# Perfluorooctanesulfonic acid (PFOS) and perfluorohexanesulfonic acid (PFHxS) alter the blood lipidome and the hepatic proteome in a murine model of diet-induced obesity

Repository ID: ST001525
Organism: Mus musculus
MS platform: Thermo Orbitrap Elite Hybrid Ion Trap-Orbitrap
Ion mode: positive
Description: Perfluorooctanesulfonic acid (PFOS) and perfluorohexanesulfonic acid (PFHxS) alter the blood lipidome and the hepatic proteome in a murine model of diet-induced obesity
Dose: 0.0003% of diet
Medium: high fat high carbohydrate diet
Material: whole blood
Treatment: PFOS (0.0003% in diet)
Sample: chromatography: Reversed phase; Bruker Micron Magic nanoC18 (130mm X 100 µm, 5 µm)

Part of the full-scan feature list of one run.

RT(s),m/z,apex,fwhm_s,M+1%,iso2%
167,376.899,2.9e3,12,-,-
167,366.924,2.6e3,20,-,-
167,402.951,1.9e3,24,-,-
167,473.018,1.9e3,24,-,-
167,377.000,1.8e3,30,-,-
167,440.907,1.7e3,24,-,-
167,426.891,1.5e3,26,-,-
167,440.960,1.5e3,12,-,-
167,384.912,1.5e3,12,-,-
167,385.003,1.4e3,12,-,-
167,495.063,1.2e3,24,-,-
167,356.909,9.2e2,16,-,-
170,428.575,2.0e3,35,-,-
170,437.588,2.0e3,26,-,-
170,518.884,1.7e3,20,-,-
170,352.909,1.6e3,20,-,-
170,447.344,1.3e3,23,-,-
170,356.881,1.2e3,26,-,-
170,412.998,1.1e3,16,-,-
170,419.031,9.4e2,33,-,-
173,561.108,2.5e3,29,-,-
173,708.168,1.8e3,26,58,-
173,595.137,1.6e3,24,-,-
173,473.099,1.4e3,26,-,-
173,566.798,1.2e3,28,-,-
173,602.975,1.1e3,13,-,-
173,669.155,1.0e3,26,-,-
173,474.098,9.9e2,18,-,-
176,1077.261,1.2e4,26,97,94
176,357.072,1.1e4,18,20,-
176,547.117,8.1e3,26,98,-
176,380.969,6.0e3,27,-,-
176,760.200,5.4e3,26,-,-
176,622.135,3.9e3,26,59,-
176,1003.243,3.9e3,24,77,61
176,1151.279,3.8e3,28,112,100
176,621.136,3.6e3,26,85,-
176,929.224,3.5e3,26,90,60
176,1225.299,3.3e3,26,113,110
176,781.187,3.2e3,26,68,-
176,400.935,2.7e3,24,-,-
176,658.645,2.5e3,26,95,-
176,428.855,2.4e3,41,-,-
176,510.108,2.4e3,24,56,-
176,857.182,2.4e3,18,82,51
176,430.913,2.1e3,15,-,-
176,504.868,2.0e3,26,-,-
176,1335.344,1.7e3,24,-,-
176,465.083,1.6e3,24,-,-
176,800.182,1.6e3,23,56,-
176,516.944,1.4e3,23,-,-
176,987.211,1.3e3,21,-,-
176,500.874,1.2e3,26,-,-
176,546.825,1.1e3,29,-,-
176,783.165,1.1e3,18,-,-
176,1160.341,1.0e3,18,101,-
176,893.229,9.3e2,21,-,-
181,924.269,1.1e4,26,72,-
181,998.287,1.0e4,26,92,70
181,425.287,9.3e3,43,-,-
181,1295.363,9.0e3,26,85,71
181,1294.362,6.5e3,26,-,-
181,889.231,4.5e3,28,-,-
181,548.617,4.1e3,26,49,-
181,686.182,3.9e3,28,52,44
181,414.840,3.9e3,35,-,-
181,927.267,3.6e3,26,54,-
181,442.301,3.5e3,39,-,-
181,982.255,3.5e3,24,93,82
181,584.127,3.3e3,26,101,-
181,1081.259,3.3e3,26,44,-
181,908.237,2.9e3,24,69,71
181,762.198,2.7e3,24,39,-
181,691.137,2.6e3,26,53,-
181,703.213,2.5e3,24,61,-
181,774.252,2.4e3,21,59,-
181,1086.321,2.3e3,24,95,75
181,412.876,2.1e3,31,-,-
181,476.003,2.1e3,23,-,-
181,354.873,2.0e3,35,-,-
181,763.177,1.9e3,39,58,-
181,362.024,1.9e3,32,-,-
181,492.817,1.9e3,40,-,-
181,506.832,1.9e3,40,-,-
181,864.265,1.9e3,24,77,-
181,765.155,1.8e3,21,-,-
181,1056.271,1.8e3,21,98,82
181,481.154,1.7e3,40,-,-
181,1132.290,1.7e3,18,-,-
181,492.051,1.5e3,29,-,-
181,433.089,1.5e3,24,-,-
181,486.858,1.4e3,33,-,-
181,635.146,1.3e3,26,-,-
181,419.995,1.3e3,23,-,-
181,472.842,1.3e3,24,-,-
181,372.883,1.1e3,24,-,-
181,1333.344,1.1e3,21,-,-
185,1128.314,1.3e4,23,105,88
185,815.213,1.2e4,28,81,50
185,612.180,1.2e4,35,35,-
185,1186.307,7.9e3,28,95,63
185,542.120,7.3e3,50,-,-
185,760.219,7.1e3,30,46,15
185,963.251,6.9e3,28,80,74
185,1185.306,6.1e3,26,-,-
185,776.231,5.9e3,26,77,51
185,1054.296,5.6e3,21,94,75
185,839.174,5.0e3,26,72,68
185,1260.326,4.6e3,28,100,78
185,539.161,4.6e3,183,-,-
185,980.277,4.3e3,24,-,-
185,981.277,4.3e3,21,62,36
185,543.117,4.0e3,46,36,-
185,527.068,3.7e3,44,36,-
185,1259.325,3.7e3,26,-,-
185,470.098,3.6e3,42,-,-
185,469.328,3.2e3,39,-,-
185,743.192,2.9e3,26,-,-
185,601.087,2.4e3,38,49,29
185,490.853,2.2e3,33,-,-
185,1299.319,1.9e3,21,125,-
185,658.145,1.8e3,26,-,-
185,507.101,1.5e3,26,-,-
185,906.258,1.4e3,16,79,54
185,575.121,1.3e3,17,105,-
185,630.190,1.2e3,24,-,-
185,1021.239,1.2e3,21,89,-
185,1205.314,1.2e3,17,-,-
185,552.783,9.9e2,31,-,-
185,1234.361,9.9e2,12,-,-
185,556.172,9.7e2,16,-,-
185,375.077,9.6e2,26,-,-
185,597.133,9.3e2,22,-,-
185,695.655,8.9e2,21,-,-
185,1236.359,8.5e2,17,-,-
188,1111.288,1.4e4,26,110,102
188,684.203,1.1e4,22,53,29
188,615.139,5.5e3,33,37,30
188,890.232,4.8e3,24,62,40
188,1133.268,2.4e3,24,106,99
188,1368.381,1.9e3,23,122,-
188,725.163,1.8e3,21,65,-
188,799.182,1.7e3,26,-,-
188,550.217,1.6e3,31,-,-
188,1334.344,1.6e3,23,-,-
188,689.158,1.5e3,27,62,-
188,660.144,1.4e3,17,-,-
191,670.152,8.2e2,10,-,-
193,596.132,1.4e3,26,-,-
195,540.159,1.7e3,52,-,-
195,522.114,9.5e2,17,-,-
197,452.870,2.9e3,35,-,-
197,454.867,2.5e3,40,-,-
197,456.864,1.1e3,24,-,-
198,467.043,6.3e3,10,-,-
198,461.026,2.9e3,10,-,-
206,430.888,7.7e3,28,-,-
206,432.885,6.3e3,15,11,37
206,428.891,3.4e3,22,-,-
206,400.968,1.9e3,7,-,-
212,541.121,1.2e4,12,36,28
212,615.139,3.3e3,12,46,-
212,527.069,2.5e3,9,37,-
212,601.087,1.8e3,10,-,-
212,689.158,1.5e3,10,38,-
212,469.082,1.3e3,9,-,-
212,557.095,8.5e2,77,-,-
214,375.102,8.1e2,49,-,-
215,459.172,1.2e3,159,-,-
217,741.195,1.3e4,28,55,45
217,667.176,8.5e3,116,55,33
217,398.802,8.2e3,9,-,-
217,502.787,6.1e3,9,-,-
217,651.145,5.0e3,47,60,35
217,606.808,3.9e3,9,-,-
217,492.876,3.9e3,9,-,-
217,372.926,3.7e3,12,-,-
217,725.164,3.6e3,22,69,36
217,420.784,3.3e3,9,-,-
217,486.859,3.0e3,10,-,-
217,617.780,2.9e3,13,-,-
217,468.867,2.7e3,9,-,-
217,873.201,2.6e3,22,-,-
217,947.220,2.0e3,25,76,-
217,622.735,1.9e3,13,-,-
217,637.093,1.8e3,26,45,-
217,374.080,1.4e3,156,-,-
217,875.199,1.4e3,31,-,-
217,737.730,1.3e3,15,-,-
217,419.316,1.1e3,50,-,-
217,549.022,1.0e3,39,-,-
217,366.992,8.3e2,17,-,-
221,799.183,7.7e3,27,71,46
221,447.100,6.2e3,37,36,22
221,758.222,4.9e3,83,57,42
221,521.118,4.2e3,28,34,-
221,595.137,4.0e3,28,-,-
221,1333.345,3.7e3,27,118,-
221,1021.239,3.4e3,31,90,79
221,669.156,3.1e3,20,58,38
221,653.124,2.8e3,126,66,41
221,1096.257,1.3e3,25,-,-
221,433.047,8.3e2,86,-,-
228,581.102,2.7e3,177,41,-
228,1058.274,1.2e3,64,-,-
230,424.897,2.7e3,19,-,-
230,436.890,1.6e3,22,-,-
230,560.871,1.4e3,19,-,-
230,430.853,1.3e3,24,-,-
230,1171.321,1.1e3,31,-,-
230,470.873,1.1e3,18,-,-
230,402.964,8.4e2,34,-,-
232,998.288,8.0e3,75,-,-
232,760.201,2.7e3,77,-,-
232,982.256,2.5e3,72,79,70
232,686.183,1.9e3,63,64,38
232,374.102,1.5e3,154,-,-
232,762.199,1.4e3,46,48,-
232,597.133,1.3e3,94,-,-
232,775.254,1.2e3,69,-,-
232,1057.274,1.1e3,43,-,-
232,1266.321,9.8e2,21,-,-
232,402.982,8.9e2,57,-,-
232,911.236,8.4e2,34,-,-
232,1205.314,8.2e2,37,-,-
235,837.217,3.5e3,72,42,-
235,425.287,2.8e3,103,-,-
238,454.901,1.9e3,22,-,-
238,380.969,1.2e3,24,-,-
238,364.974,9.5e2,20,-,-
240,761.201,1.7e3,80,-,-
244,703.214,1.6e3,74,-,-
246,985.255,1.2e3,22,55,-
246,1003.285,8.1e2,69,-,-
248,834.220,1.2e4,72,68,53
248,1146.325,1.1e4,72,108,103
248,1222.344,1.0e4,72,79,41
248,1220.344,9.4e3,72,-,-
248,999.289,7.5e3,72,85,-
248,1128.315,7.2e3,77,98,-
248,1294.363,6.5e3,72,115,-
248,925.270,6.3e3,75,77,45
248,1298.362,3.3e3,75,59,-
248,981.278,2.0e3,78,-,-
248,908.238,1.8e3,72,84,73
248,774.253,1.5e3,41,-,-
248,629.194,1.4e3,84,-,-
248,1087.323,1.3e3,75,-,-
248,704.210,1.2e3,29,-,-
251,1131.316,4.5e3,72,57,24
251,1054.296,3.3e3,77,85,64
251,1372.381,1.1e3,66,-,-
251,983.277,8.4e2,63,-,-
251,660.145,8.4e2,46,-,-
252,392.288,1.2e3,108,-,-
252,1226.341,1.1e3,44,60,-
252,426.291,8.6e2,86,-,-
256,1001.287,3.5e3,75,-,-
256,371.315,2.0e3,34,39,-
256,1370.382,1.8e3,75,-,-
256,1056.273,1.0e3,70,-,-
257,1130.315,6.1e3,77,-,-
257,628.195,2.3e3,77,-,-
257,980.278,2.3e3,80,-,-
257,622.635,1.6e3,10,-,-
257,982.276,1.6e3,61,-,-
257,1133.270,1.0e3,46,90,91
257,575.122,8.1e2,40,-,-
259,393.298,4.4e3,28,29,-
259,585.626,1.3e3,10,48,-
259,450.873,9.4e2,14,-,-
261,624.236,1.3e3,99,-,-
261,1088.322,1.3e3,75,-,-
265,449.121,9.5e2,126,-,-
267,658.646,1.1e3,69,-,-
270,549.116,1.0e3,67,-,-
270,659.645,8.7e2,47,-,-
273,906.259,9.0e2,75,-,-
276,1221.345,1.1e4,75,-,-
276,853.248,1.0e4,75,-,-
276,1225.343,2.3e3,72,-,-
276,855.246,1.8e3,69,29,-
276,928.267,1.6e3,72,-,-
276,1371.383,1.5e3,72,-,-
276,742.685,1.4e3,47,-,-
276,841.173,1.4e3,28,-,-
276,864.267,1.2e3,72,-,-
279,659.145,1.1e3,66,-,-
279,510.108,9.4e2,26,-,-
281,685.203,6.5e3,122,64,-
284,1078.262,8.7e3,20,74,48
284,924.270,8.5e3,72,-,-
284,1296.363,7.2e3,72,79,-
284,776.232,5.4e3,75,68,44
284,804.611,4.6e3,15,48,-
284,776.580,3.4e3,15,-,-
284,1151.280,3.1e3,23,99,84
284,1226.300,2.9e3,20,98,55
284,1264.322,2.9e3,27,43,-
284,1003.244,2.5e3,17,87,57
284,790.559,2.5e3,21,-,-
284,839.175,2.2e3,70,81,-
284,524.371,2.1e3,13,-,-
284,1078.302,2.0e3,72,-,-
284,734.570,1.9e3,15,-,-
284,1368.381,1.9e3,69,122,-
284,781.188,1.8e3,28,60,61
284,596.132,1.8e3,125,-,-
284,707.168,1.7e3,23,50,-
284,1023.238,1.7e3,18,-,-
284,584.127,1.7e3,33,112,-
284,1002.286,1.7e3,72,-,-
284,633.150,1.7e3,31,47,-
284,802.595,1.4e3,12,-,-
284,1086.322,1.4e3,69,-,-
284,1132.291,1.3e3,32,-,-
284,873.201,1.2e3,25,-,-
284,1299.318,1.2e3,31,111,-
284,1300.359,1.0e3,28,-,-
284,1044.265,9.5e2,18,-,-
284,947.221,9.5e2,26,-,-
284,1095.258,9.1e2,25,-,-
284,428.074,8.1e2,51,-,-
288,855.206,9.8e3,26,72,59
288,1077.262,7.7e3,23,-,-
288,854.247,4.1e3,75,-,-
288,547.118,3.3e3,52,92,-
288,702.213,3.1e3,72,-,-
288,1333.345,2.4e3,23,-,-
288,436.089,2.2e3,17,48,-
288,1225.299,1.9e3,23,-,-
288,929.225,1.7e3,30,80,73
288,669.156,1.6e3,28,-,-
288,621.136,1.5e3,51,119,-
288,893.229,1.3e3,17,-,-
288,658.146,1.2e3,49,-,-
288,523.114,1.2e3,100,-,-
288,865.267,1.2e3,79,-,-
291,623.136,9.3e2,34,-,-
297,469.081,1.2e3,97,-,-
297,544.118,1.1e3,63,-,-
297,409.114,8.2e2,44,-,-
298,393.083,1.2e4,95,22,15
298,684.203,1.1e4,117,-,-
298,505.087,8.6e3,221,-,-
298,615.139,3.5e3,91,43,29
298,507.083,2.4e3,163,30,-
298,687.200,1.5e3,86,58,-
298,481.154,1.0e3,100,-,-
298,425.215,9.4e2,57,-,-
302,447.123,4.7e3,149,-,-
302,527.069,1.9e3,111,47,-
302,601.087,1.8e3,111,-,-
302,689.158,1.4e3,22,-,-
302,350.987,1.1e3,48,-,-
303,469.329,9.1e2,26,-,-
303,466.140,8.6e2,124,-,-
308,441.298,2.1e3,58,33,-
308,550.217,1.5e3,107,-,-
308,375.077,1.0e3,73,-,-
308,597.152,8.2e2,120,-,-
309,428.891,7.1e3,24,-,-
309,434.882,5.3e3,7,-,-
309,452.870,3.7e3,11,-,-
309,454.867,3.2e3,7,-,-
309,506.086,3.0e3,195,-,-
309,414.270,2.6e3,62,-,-
309,450.873,1.8e3,7,-,-
309,456.864,1.6e3,9,-,-
309,555.173,9.6e2,70,-,-
309,551.218,9.1e2,58,-,-
309,602.088,8.2e2,65,-,-
311,395.062,1.0e3,58,-,-
311,529.073,9.3e2,70,-,-
312,1185.307,6.5e3,12,-,-
312,1042.267,2.5e3,26,-,-
312,908.239,9.1e2,23,-,-
313,524.768,4.1e3,61,-,-
313,644.718,4.0e3,25,-,-
313,546.750,3.4e3,108,-,-
313,540.733,2.8e3,6,-,-
313,764.667,2.0e3,123,-,-
313,442.766,1.9e3,11,-,-
313,420.784,1.8e3,23,-,-
313,660.683,1.7e3,15,-,-
313,548.727,1.5e3,7,-,-
313,682.664,1.4e3,23,-,-
313,646.713,8.5e2,102,-,-
313,555.698,8.4e2,18,-,-
316,1220.344,5.4e3,12,-,-
316,1078.262,3.2e3,12,-,-
318,850.251,1.3e4,22,-,-
318,1038.270,1.2e4,7,-,-
318,1037.270,1.1e4,7,-,-
318,815.214,9.6e3,7,-,-
318,816.214,8.4e3,7,63,-
318,1111.288,7.4e3,7,-,-
318,964.251,3.6e3,18,-,-
318,889.233,3.4e3,7,-,-
321,476.199,9.6e2,96,-,-
